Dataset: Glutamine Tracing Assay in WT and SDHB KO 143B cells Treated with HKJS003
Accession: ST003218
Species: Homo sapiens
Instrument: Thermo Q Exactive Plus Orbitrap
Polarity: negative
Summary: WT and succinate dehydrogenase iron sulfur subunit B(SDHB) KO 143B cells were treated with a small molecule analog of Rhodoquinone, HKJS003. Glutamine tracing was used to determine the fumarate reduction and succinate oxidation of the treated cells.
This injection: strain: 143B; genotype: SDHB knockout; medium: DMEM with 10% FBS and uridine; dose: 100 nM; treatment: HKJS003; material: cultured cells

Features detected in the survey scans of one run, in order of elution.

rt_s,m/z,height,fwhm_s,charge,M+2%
123,816.541,1.5e5,13,-,-
123,716.525,1.2e5,23,-,-
123,796.554,1.1e5,16,-,-
123,240.205,1.0e5,8,-,-
123,823.581,9.8e4,17,-,-
123,856.607,9.6e4,26,-,-
123,752.547,9.3e4,22,-,-
123,202.073,9.1e4,7,-,-
123,657.487,7.8e4,24,1,-
123,268.069,7.2e4,6,-,-
123,183.067,7.2e4,12,-,-
123,136.891,6.5e4,22,-,-
123,738.492,6.3e4,9,-,-
123,138.019,6.2e4,14,-,-
123,123.019,5.8e4,12,-,-
123,267.269,5.8e4,11,-,-
123,728.525,5.7e4,12,-,-
124,315.291,3.5e5,10,1,7
124,673.482,3.1e5,29,1,-
124,239.060,1.9e5,14,-,-
124,490.306,1.1e5,23,-,-
124,537.509,9.3e4,13,1,-
124,643.435,7.3e4,14,1,-
124,487.286,5.8e4,37,-,-
125,778.561,4.3e5,23,1,-
125,828.575,2.8e5,19,1,-
125,766.526,1.7e5,16,1,23
125,802.562,1.4e5,16,1,-
125,233.155,1.4e5,12,1,-
125,777.550,8.9e4,14,-,-
125,258.153,8.2e4,7,-,-
125,778.526,6.7e4,9,-,-
125,113.023,5.5e4,9,-,-
125,353.049,5.0e5,7,1,4
125,645.451,2.6e5,16,1,17
125,699.498,2.0e5,23,-,-
125,672.471,1.4e5,19,-,-
125,528.274,1.2e5,9,1,-
125,241.574,9.8e4,8,-,-
125,247.072,5.4e4,9,-,-
126,269.140,3.5e5,7,1,-
126,489.301,2.8e5,32,-,-
126,244.138,2.1e5,6,-,-
126,806.556,1.3e5,19,-,-
126,419.258,7.2e4,27,-,-
126,872.601,7.2e4,19,-,-
126,798.563,7.1e4,17,-,-
126,826.594,6.9e4,13,-,-
126,745.558,5.4e4,9,-,-
127,417.338,5.9e4,16,-,-
128,429.080,4.9e5,11,1,5
128,807.596,2.2e5,33,-,-
128,761.546,1.3e5,14,-,-
128,219.175,1.1e5,14,-,-
128,234.064,1.0e5,10,2,-
128,207.139,7.5e4,13,-,-
128,197.154,6.8e4,10,-,-
128,473.306,8.6e4,33,-,-
128,221.081,5.6e4,7,-,-
128,315.254,5.5e4,10,1,-
129,365.118,1.1e5,7,1,-
129,211.133,8.8e4,14,-,-
129,524.300,1.8e5,10,1,16
129,614.456,8.1e4,19,-,-
129,610.337,7.6e4,9,-,-
129,230.997,7.5e4,7,-,-
129,642.487,6.3e4,22,-,-
131,188.111,4.7e5,9,-,-
131,522.284,2.7e5,9,1,18
131,616.472,2.6e5,22,-,-
131,134.894,1.5e5,43,-,-
131,253.145,1.2e5,9,-,-
131,172.142,8.9e4,19,-,-
131,808.600,8.6e4,29,-,-
131,169.122,6.0e4,35,-,-
131,599.321,3.6e5,10,1,10
131,492.346,6.9e4,14,-,-
131,685.518,5.4e4,35,-,-
132,329.191,3.3e5,8,1,-
132,74.005,3.2e5,9,-,-
132,597.305,2.9e5,7,1,-
132,480.310,2.2e5,9,1,-
132,832.608,1.4e5,35,1,-
132,464.315,1.3e5,10,1,-
132,735.531,1.1e5,13,-,-
132,270.117,1.0e5,7,1,-
132,619.289,9.8e4,10,1,-
132,74.004,9.5e4,9,-,-
132,849.603,8.4e4,32,-,-
132,213.149,6.0e4,14,-,-
132,91.176,5.9e4,27,-,-
132,478.294,2.4e5,9,1,-
132,617.475,1.0e5,24,-,-
132,571.289,7.5e4,9,1,-
132,254.031,5.6e4,7,-,-
134,806.592,4.7e5,35,-,-
134,165.040,3.2e5,11,-,-
134,436.283,1.9e5,9,1,-
134,220.101,1.4e5,10,-,-
134,155.107,1.3e5,17,-,-
